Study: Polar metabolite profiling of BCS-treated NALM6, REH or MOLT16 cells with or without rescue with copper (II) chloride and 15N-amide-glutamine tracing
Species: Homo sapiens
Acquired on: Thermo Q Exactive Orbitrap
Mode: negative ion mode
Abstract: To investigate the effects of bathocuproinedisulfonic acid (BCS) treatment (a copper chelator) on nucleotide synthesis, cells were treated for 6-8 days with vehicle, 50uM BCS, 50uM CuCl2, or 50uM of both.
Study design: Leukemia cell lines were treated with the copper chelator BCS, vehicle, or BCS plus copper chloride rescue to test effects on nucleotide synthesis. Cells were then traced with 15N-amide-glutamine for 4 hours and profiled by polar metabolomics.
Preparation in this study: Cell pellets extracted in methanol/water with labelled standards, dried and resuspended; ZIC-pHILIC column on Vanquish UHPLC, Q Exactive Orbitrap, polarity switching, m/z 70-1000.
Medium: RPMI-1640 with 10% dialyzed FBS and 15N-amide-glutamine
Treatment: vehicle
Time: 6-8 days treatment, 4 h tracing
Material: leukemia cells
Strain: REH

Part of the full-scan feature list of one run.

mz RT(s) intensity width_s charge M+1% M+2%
257.982 668 2.2e6 3 1 13 18
506.992 668 2.0e6 14 - - -
88.988 668 1.6e6 46 - - -
422.994 668 1.1e6 23 - - -
136.042 668 7.9e5 18 - - -
423.000 668 7.3e5 18 - - -
647.006 668 5.9e5 10 1 30 -
368.484 668 5.2e5 14 2 47 -
422.985 668 3.6e5 17 - - -
89.007 668 3.2e5 13 - - -
380.037 668 2.2e5 29 - - -
281.052 668 2.1e5 6 - - -
371.539 668 1.9e5 13 - - -
233.012 668 1.5e5 16 - - -
516.976 668 1.5e5 12 - - -
547.964 669 3.1e5 13 - - -
135.026 670 2.6e6 12 - - -
117.021 670 1.7e6 34 - - -
134.989 670 9.8e5 6 - - -
134.049 670 8.9e5 18 - - -
207.026 670 5.5e5 19 - - -
71.014 670 5.4e5 9 - - -
135.043 670 3.5e5 15 - - -
568.051 670 3.4e5 15 - - -
417.042 670 3.0e5 13 - - -
189.053 670 2.2e5 7 - - -
589.975 670 2.0e5 13 - - -
227.203 670 1.8e5 9 - - -
206.937 670 1.8e5 18 - - -
279.053 671 1.1e6 32 - - -
424.056 671 2.7e5 6 - - -
244.962 671 2.0e5 11 - - -
307.068 671 2.0e5 12 - - -
101.005 671 1.6e5 15 - - -
334.042 672 1.8e5 10 - - -
350.042 673 4.4e5 43 - - -
396.971 673 3.6e5 13 - - -
176.021 673 3.4e5 10 - - -
135.015 673 2.7e5 12 - - -
135.046 673 2.1e5 7 - - -
423.259 673 2.0e5 11 - - -
351.038 674 1.7e6 41 - - -
134.990 674 7.6e5 13 - - -
403.992 674 3.5e5 14 - - -
135.041 674 2.7e5 18 - - -
422.796 674 2.2e5 12 - - -
272.001 674 1.8e5 9 - - -
380.065 676 4.7e5 15 1 15 86
319.044 676 4.6e5 12 1 16 -
122.027 676 1.6e5 40 - - -
527.067 676 1.6e5 12 - - -
427.054 677 1.6e6 3 - - -
409.044 677 9.5e5 3 - - -
390.037 677 8.5e5 4 - - -
146.047 677 7.8e5 7 - - -
363.038 677 6.8e5 20 - - -
503.056 677 6.2e5 4 - - -
363.069 677 5.8e5 26 - - -
138.988 677 5.6e5 6 - - -
378.037 677 5.2e5 25 - - -
229.987 677 4.4e5 3 - - -
381.049 677 4.2e5 4 - - -
303.036 677 3.7e5 15 1 19 -
259.023 677 3.3e5 12 - - -
408.047 677 3.3e5 6 - - -
452.994 677 3.3e5 18 - - -
362.085 677 3.2e5 4 - - -
367.052 677 2.9e5 4 - - -
291.084 677 2.7e5 7 - - -
381.079 677 2.6e5 5 - - -
171.008 677 2.5e5 9 - - -
320.063 677 2.3e5 3 - - -
177.005 677 2.3e5 16 - - -
394.987 677 2.1e5 6 - - -
350.976 677 2.1e5 7 - - -
379.068 677 1.9e5 9 - - -
104.036 677 1.8e5 19 - - -
192.024 677 1.6e5 30 - - -
437.019 678 2.3e6 42 - - -
379.033 678 1.4e6 32 - - -
602.988 678 9.6e5 3 1 31 -
307.990 678 5.3e5 4 1 14 10
276.988 678 3.6e5 4 - - -
308.981 678 3.5e5 8 1 15 -
424.056 678 2.4e5 6 - - -
275.014 678 1.9e5 6 - - -
304.061 678 1.6e5 6 - - -
89.025 679 1.1e6 39 - - -
228.997 679 1.0e6 50 - - -
157.013 679 8.9e5 46 - - -
71.014 679 3.2e5 54 - - -
146.019 679 2.8e5 46 - - -
362.042 679 2.4e5 13 - - -
106.024 679 1.7e5 13 - - -
130.016 679 1.7e5 10 - - -
241.013 680 1.6e6 11 1 8 -
368.009 680 5.0e5 13 - - -
309.047 680 2.2e5 14 - - -
449.034 680 1.9e5 11 - - -
335.074 681 3.7e5 12 - - -
357.971 682 5.3e5 15 1 15 11
317.016 682 3.7e5 10 - - -
96.978 682 2.7e5 477 - - -
132.032 682 2.6e5 15 - - -
422.985 682 2.3e5 7 - - -
667.025 682 2.2e5 28 1 39 -
426.031 682 1.8e5 10 - - -
176.034 682 1.6e5 6 - - -
87.009 683 1.1e6 7 - - -
72.993 683 4.1e5 27 - - -
310.989 683 3.5e5 44 - - -
78.959 683 2.6e5 18 - - -
580.027 683 2.0e5 13 - - -
99.009 684 8.3e5 12 - - -
201.053 684 6.6e5 13 - - -
372.004 684 3.8e5 12 - - -
391.034 686 1.2e6 3 1 12 -
390.037 686 4.1e5 6 - - -
427.055 686 2.1e5 3 - - -
261.949 686 1.7e6 16 1 8 11
127.005 686 8.8e5 103 - - -
341.073 686 6.9e5 13 - - -
135.073 686 3.6e5 16 - - -
156.014 686 1.7e5 456 - - -
119.000 687 2.4e6 4 - - -
438.996 687 2.1e5 19 - - -
362.998 689 4.0e5 9 - - -
257.982 689 1.6e6 3 1 12 10
135.026 689 7.6e5 12 - - -
451.074 689 2.1e5 18 1 21 -
382.064 689 1.8e5 3 - - -
304.088 689 1.6e5 9 - - -
128.001 690 2.6e6 25 - - -
237.026 690 5.4e5 26 - - -
214.018 690 5.2e5 43 - - -
184.987 690 4.9e5 19 - - -
459.002 690 4.6e5 30 - - -
158.011 690 2.5e5 34 - - -
245.031 690 1.9e5 16 - - -
303.084 692 1.0e6 13 - - -
206.032 692 1.1e6 19 - - -
285.074 692 4.5e5 11 1 13 -
154.977 692 4.3e5 13 - - -
239.005 692 2.8e5 21 - - -
295.031 693 2.0e5 6 - - -
87.009 693 1.1e6 7 - - -
134.048 693 6.1e5 15 - - -
144.032 693 2.6e5 36 - - -
303.017 693 2.4e5 9 - - -
263.022 695 4.4e5 12 1 13 -
246.991 695 2.7e5 9 - - -
368.977 695 1.7e5 12 - - -
334.011 695 1.6e6 12 - - -
421.043 695 1.3e6 22 - - -
334.023 695 4.7e5 11 1 16 -
643.119 695 2.8e5 13 1 26 -
134.990 695 2.8e5 10 - - -
232.028 695 2.4e5 34 - - -
316.012 695 2.1e5 10 - - -
350.054 695 2.0e5 18 - - -
403.032 696 7.7e5 18 - - -
149.011 696 7.5e5 13 - - -
488.052 696 2.7e5 18 - - -
403.045 696 1.9e5 15 - - -
365.018 698 2.5e5 12 1 22 23
359.074 698 1.9e5 16 - - -
319.012 698 1.9e5 12 - - -
135.026 698 6.2e5 16 - - -
135.027 698 4.1e5 4 - - -
235.047 698 3.3e5 13 - - -
259.023 698 2.7e5 15 - - -
135.073 698 2.4e5 12 - - -
166.056 698 1.9e5 43 - - -
98.967 698 1.6e5 87 - - -
332.044 698 1.6e5 16 - - -
293.051 699 2.2e5 22 - - -
188.021 699 1.0e6 39 - - -
421.056 699 2.5e5 15 - - -
335.044 701 6.2e5 19 1 11 -
135.039 701 2.0e5 12 - - -
334.047 701 1.6e5 19 - - -
126.021 702 2.3e5 88 - - -
337.023 704 6.0e5 10 1 16 -
367.051 704 3.6e5 12 1 11 -
348.058 704 3.5e5 15 - - -
336.026 704 2.0e5 7 - - -
440.999 704 1.9e5 13 1 15 -
450.090 704 1.8e5 19 - - -
179.021 704 1.7e5 13 - - -
333.047 705 1.8e5 18 - - -
406.044 705 1.3e6 16 1 12 -
439.035 705 9.2e5 12 1 10 -
409.100 705 7.3e5 21 - - -
417.054 705 5.6e5 12 1 16 -
426.071 705 3.6e5 30 - - -
405.048 705 3.5e5 17 - - -
168.982 705 3.5e5 12 - - -
365.036 705 3.3e5 19 1 18 19
288.977 705 2.3e5 22 - - -
353.054 705 2.1e5 11 - - -
